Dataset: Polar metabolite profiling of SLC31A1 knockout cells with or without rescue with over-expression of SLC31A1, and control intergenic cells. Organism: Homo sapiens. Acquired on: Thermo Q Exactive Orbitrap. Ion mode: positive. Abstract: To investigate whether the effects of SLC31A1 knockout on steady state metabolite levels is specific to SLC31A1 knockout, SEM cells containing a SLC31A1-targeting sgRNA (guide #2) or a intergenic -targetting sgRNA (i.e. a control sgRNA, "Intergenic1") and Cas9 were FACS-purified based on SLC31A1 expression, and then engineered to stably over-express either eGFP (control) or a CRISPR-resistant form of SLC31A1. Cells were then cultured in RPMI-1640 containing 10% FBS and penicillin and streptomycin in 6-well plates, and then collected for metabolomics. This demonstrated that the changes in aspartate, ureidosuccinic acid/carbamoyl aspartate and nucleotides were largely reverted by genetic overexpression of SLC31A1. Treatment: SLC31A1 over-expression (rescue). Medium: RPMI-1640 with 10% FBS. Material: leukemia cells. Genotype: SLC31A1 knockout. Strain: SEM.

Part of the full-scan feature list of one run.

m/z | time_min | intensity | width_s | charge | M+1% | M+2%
932.704 | 17.90 | 2.3e6 | 21 | - | - | -
128.960 | 17.90 | 1.8e6 | 19 | - | - | -
248.931 | 17.90 | 1.7e6 | 27 | - | - | -
128.992 | 17.90 | 1.4e6 | 24 | - | - | -
950.740 | 17.90 | 1.3e6 | 22 | - | - | -
625.786 | 17.90 | 1.3e6 | 13 | - | - | -
729.793 | 17.90 | 1.2e6 | 19 | - | - | -
866.762 | 17.90 | 1.2e6 | 19 | - | - | -
855.767 | 17.90 | 1.1e6 | 17 | - | - | -
749.803 | 17.90 | 1.0e6 | 21 | - | - | -
128.945 | 17.90 | 9.6e5 | 33 | - | - | -
886.766 | 17.90 | 8.9e5 | 19 | - | - | -
846.749 | 17.90 | 8.6e5 | 10 | - | - | -
877.748 | 17.90 | 8.4e5 | 19 | - | - | -
875.775 | 17.90 | 7.3e5 | 22 | - | - | -
897.758 | 17.90 | 6.9e5 | 19 | - | - | -
721.778 | 17.90 | 6.6e5 | 25 | 1 | 49 | -
699.770 | 17.90 | 5.9e5 | 22 | - | - | -
864.785 | 17.90 | 5.9e5 | 22 | - | - | -
499.828 | 17.90 | 5.5e5 | 17 | - | - | -
128.940 | 17.90 | 4.6e5 | 25 | - | - | -
783.277 | 17.90 | 4.3e5 | 13 | - | - | -
769.811 | 17.90 | 3.9e5 | 22 | - | - | -
320.904 | 17.90 | 3.8e5 | 30 | - | - | -
209.972 | 17.90 | 3.7e5 | 33 | - | - | -
972.721 | 17.90 | 3.7e5 | 19 | - | - | -
712.258 | 17.90 | 3.0e5 | 11 | - | - | -
275.031 | 17.90 | 2.9e5 | 24 | - | - | -
77.640 | 17.90 | 2.9e5 | 19 | - | - | -
77.643 | 17.90 | 2.6e5 | 24 | - | - | -
77.642 | 17.90 | 2.4e5 | 24 | - | - | -
128.948 | 17.93 | 3.9e6 | 29 | - | - | -
791.794 | 17.93 | 1.1e6 | 19 | - | - | -
884.794 | 17.93 | 1.0e6 | 25 | - | - | -
234.905 | 17.93 | 9.2e5 | 14 | - | - | -
824.767 | 17.93 | 7.9e5 | 19 | - | - | -
340.860 | 17.93 | 7.0e5 | 27 | - | - | -
817.721 | 17.93 | 4.5e5 | 21 | - | - | -
210.943 | 17.93 | 4.1e5 | 30 | - | - | -
423.880 | 17.93 | 4.1e5 | 24 | - | - | -
70.754 | 17.93 | 4.1e5 | 24 | - | - | -
106.989 | 17.93 | 3.5e5 | 29 | - | - | -
825.268 | 17.93 | 3.4e5 | 19 | - | - | -
319.895 | 17.93 | 3.2e5 | 14 | - | - | -
514.834 | 17.93 | 3.0e5 | 25 | - | - | -
529.844 | 17.93 | 2.9e5 | 19 | - | - | -
834.287 | 17.93 | 2.6e5 | 13 | - | - | -
466.888 | 17.93 | 2.3e5 | 16 | - | - | -
425.868 | 17.96 | 8.4e5 | 27 | - | - | -
142.967 | 17.96 | 7.6e5 | 29 | - | - | -
292.876 | 17.96 | 5.2e5 | 24 | - | - | -
859.712 | 17.96 | 4.9e5 | 19 | - | - | -
941.722 | 17.96 | 4.4e5 | 17 | - | - | -
84.964 | 17.96 | 3.7e5 | 27 | - | - | -
466.842 | 17.96 | 3.2e5 | 19 | - | - | -
678.815 | 17.96 | 3.0e5 | 27 | - | - | -
186.944 | 17.96 | 2.5e5 | 19 | - | - | -
632.847 | 17.98 | 3.0e6 | 27 | - | - | -
212.936 | 17.98 | 2.6e6 | 32 | - | - | -
656.802 | 17.98 | 1.3e6 | 22 | - | - | -
234.930 | 17.98 | 1.0e6 | 13 | - | - | -
102.974 | 17.98 | 9.7e5 | 22 | - | - | -
694.848 | 17.98 | 7.2e5 | 25 | - | - | -
561.828 | 17.98 | 7.1e5 | 22 | - | - | -
531.832 | 17.98 | 7.0e5 | 24 | 1 | 49 | -
487.868 | 17.98 | 4.5e5 | 27 | 1 | 50 | -
811.803 | 17.98 | 4.3e5 | 22 | - | - | -
274.890 | 17.98 | 4.2e5 | 10 | - | - | -
731.756 | 17.98 | 4.0e5 | 13 | - | - | -
907.779 | 17.98 | 3.3e5 | 25 | - | - | -
128.970 | 17.98 | 3.2e5 | 21 | - | - | -
356.899 | 17.98 | 2.8e5 | 22 | - | - | -
84.081 | 17.98 | 2.7e5 | 27 | - | - | -
296.051 | 17.98 | 2.4e5 | 14 | - | - | -
234.822 | 17.98 | 2.2e5 | 14 | - | - | -
169.980 | 18.01 | 8.4e5 | 32 | - | - | -
274.935 | 18.01 | 7.9e5 | 30 | - | - | -
509.850 | 18.01 | 7.0e5 | 22 | - | - | -
252.025 | 18.01 | 3.0e5 | 29 | - | - | -
128.916 | 18.04 | 9.0e5 | 17 | - | - | -
84.911 | 18.04 | 6.3e5 | 11 | - | - | -
128.935 | 18.04 | 2.7e5 | 14 | - | - | -
180.964 | 18.06 | 3.6e5 | 21 | - | - | -
674.749 | 18.11 | 1.6e6 | 10 | - | - | -
780.713 | 18.11 | 8.5e5 | 10 | - | - | -
714.741 | 18.11 | 7.5e5 | 10 | - | - | -
820.732 | 18.11 | 4.7e5 | 11 | - | - | -
758.731 | 18.11 | 4.1e5 | 10 | - | - | -
842.713 | 18.11 | 3.9e5 | 11 | - | - | -
732.804 | 18.11 | 2.8e5 | 10 | - | - | -
970.658 | 18.11 | 2.5e5 | 8 | - | - | -
286.928 | 18.11 | 2.0e5 | 14 | - | - | -
502.813 | 18.14 | 3.8e6 | 10 | 1 | 8 | 11
568.785 | 18.14 | 3.4e6 | 11 | - | - | -
94.930 | 18.14 | 2.4e6 | 6 | - | - | -
436.841 | 18.14 | 2.4e6 | 10 | - | - | -
608.777 | 18.14 | 1.8e6 | 10 | - | - | -
546.803 | 18.14 | 1.4e6 | 10 | - | - | -
652.767 | 18.14 | 1.1e6 | 10 | - | - | -
630.785 | 18.14 | 1.1e6 | 10 | - | - | -
524.821 | 18.14 | 1.0e6 | 11 | - | - | -
608.803 | 18.14 | 9.2e5 | 11 | - | - | -
128.993 | 18.14 | 8.3e5 | 14 | - | - | -
586.822 | 18.14 | 6.9e5 | 11 | - | - | -
714.768 | 18.14 | 6.7e5 | 11 | - | - | -
670.804 | 18.14 | 6.7e5 | 10 | - | - | -
692.786 | 18.14 | 6.4e5 | 10 | - | - | -
736.749 | 18.14 | 6.2e5 | 10 | - | - | -
396.874 | 18.14 | 5.5e5 | 11 | - | - | -
570.784 | 18.14 | 4.7e5 | 6 | - | - | -
798.750 | 18.14 | 4.7e5 | 8 | - | - | -
564.840 | 18.14 | 4.6e5 | 11 | - | - | -
370.869 | 18.14 | 4.4e5 | 11 | - | - | -
838.767 | 18.14 | 4.0e5 | 6 | - | - | -
748.775 | 18.14 | 2.5e5 | 11 | - | - | -
610.777 | 18.14 | 2.0e5 | 6 | - | - | -
330.877 | 18.17 | 3.5e6 | 10 | - | - | -
418.856 | 18.17 | 2.4e6 | 11 | - | - | -
440.838 | 18.17 | 1.8e6 | 11 | - | - | -
502.838 | 18.17 | 8.7e5 | 11 | - | - | -
374.867 | 18.17 | 6.7e5 | 11 | - | - | -
542.857 | 18.17 | 5.8e5 | 10 | - | - | -
144.932 | 18.17 | 5.5e5 | 14 | - | - | -
228.006 | 18.17 | 4.2e5 | 13 | - | - | -
648.822 | 18.17 | 3.9e5 | 8 | - | - | -
708.759 | 18.17 | 3.8e5 | 10 | - | - | -
796.688 | 18.17 | 3.8e5 | 8 | - | - | -
752.723 | 18.17 | 3.5e5 | 8 | - | - | -
730.742 | 18.17 | 3.0e5 | 11 | - | - | -
336.872 | 18.17 | 2.6e5 | 11 | - | - | -
586.758 | 18.17 | 2.5e5 | 8 | - | - | -
332.875 | 18.17 | 2.4e5 | 10 | - | - | -
334.874 | 18.19 | 3.4e6 | 11 | - | - | -
478.794 | 18.19 | 3.1e6 | 10 | 1 | 4 | 12
518.787 | 18.19 | 2.1e6 | 10 | - | - | -
584.758 | 18.19 | 1.6e6 | 10 | - | - | -
268.902 | 18.19 | 1.4e6 | 13 | - | - | -
312.892 | 18.19 | 9.6e5 | 11 | - | - | -
452.815 | 18.19 | 8.9e5 | 10 | - | - | -
480.857 | 18.19 | 8.0e5 | 14 | - | - | -
562.777 | 18.19 | 7.7e5 | 8 | - | - | -
624.751 | 18.19 | 7.5e5 | 10 | - | - | -
144.921 | 18.19 | 6.7e5 | 10 | - | - | -
690.723 | 18.19 | 6.2e5 | 10 | - | - | -
228.910 | 18.19 | 5.6e5 | 14 | - | - | -
668.741 | 18.19 | 5.5e5 | 8 | - | - | -
624.777 | 18.19 | 5.1e5 | 10 | - | - | -
646.759 | 18.19 | 4.8e5 | 10 | - | - | -
686.777 | 18.19 | 4.0e5 | 8 | - | - | -
226.910 | 18.19 | 3.9e5 | 10 | - | - | -
140.971 | 18.19 | 3.6e5 | 25 | - | - | -
520.785 | 18.19 | 3.0e5 | 8 | - | - | -
812.662 | 18.19 | 2.9e5 | 6 | - | - | -
144.935 | 18.19 | 2.7e5 | 11 | - | - | -
774.706 | 18.19 | 2.3e5 | 8 | - | - | -
350.848 | 18.22 | 2.5e6 | 10 | - | - | -
434.830 | 18.22 | 1.4e6 | 11 | - | - | -
456.812 | 18.22 | 1.3e6 | 10 | - | - | -
346.851 | 18.22 | 1.2e6 | 11 | - | - | -
600.733 | 18.22 | 1.0e6 | 10 | - | - | -
540.795 | 18.22 | 6.1e5 | 10 | - | - | -
518.812 | 18.22 | 5.6e5 | 10 | - | - | -
602.795 | 18.22 | 4.6e5 | 10 | - | - | -
558.831 | 18.22 | 4.5e5 | 10 | - | - | -
640.725 | 18.22 | 4.1e5 | 8 | - | - | -
684.715 | 18.22 | 4.0e5 | 8 | - | - | -
662.732 | 18.22 | 3.8e5 | 10 | - | - | -
706.697 | 18.22 | 3.1e5 | 8 | - | - | -
618.769 | 18.22 | 3.1e5 | 8 | - | - | -
160.893 | 18.22 | 3.0e5 | 14 | - | - | -
580.813 | 18.22 | 2.9e5 | 10 | - | - | -
702.751 | 18.22 | 2.8e5 | 8 | - | - | -
664.795 | 18.22 | 2.6e5 | 10 | - | - | -
746.716 | 18.22 | 2.5e5 | 6 | - | - | -
680.769 | 18.22 | 2.2e5 | 10 | - | - | -
602.731 | 18.22 | 2.0e5 | 8 | - | - | -
250.051 | 18.25 | 3.5e6 | 34 | 1 | 7 | 9
113.107 | 18.25 | 3.0e6 | 26 | - | - | -
428.796 | 18.25 | 2.9e6 | 11 | 1 | 4 | 22
494.768 | 18.25 | 2.1e6 | 10 | - | - | -
240.886 | 18.25 | 1.4e6 | 13 | - | - | -
534.761 | 18.25 | 1.2e6 | 8 | - | - | -
243.981 | 18.25 | 7.9e5 | 26 | - | - | -
472.786 | 18.25 | 7.8e5 | 11 | - | - | -
616.706 | 18.25 | 7.2e5 | 8 | - | - | -
550.735 | 18.25 | 6.7e5 | 10 | - | - | -
496.831 | 18.25 | 6.2e5 | 11 | - | - | -
578.751 | 18.25 | 5.6e5 | 8 | - | - | -
284.876 | 18.25 | 5.4e5 | 13 | - | - | -
512.805 | 18.25 | 5.4e5 | 11 | - | - | -
328.866 | 18.25 | 4.9e5 | 14 | - | - | -
496.767 | 18.25 | 4.3e5 | 10 | - | - | -
352.846 | 18.25 | 3.4e5 | 10 | - | - | -
640.750 | 18.25 | 3.0e5 | 8 | - | - | -
556.769 | 18.25 | 3.0e5 | 11 | - | - | -
468.790 | 18.25 | 3.0e5 | 10 | - | - | -
266.152 | 18.25 | 2.8e5 | 46 | - | - | -
678.707 | 18.25 | 2.8e5 | 10 | - | - | -
656.725 | 18.25 | 2.7e5 | 6 | - | - | -
700.689 | 18.25 | 2.6e5 | 8 | - | - | -
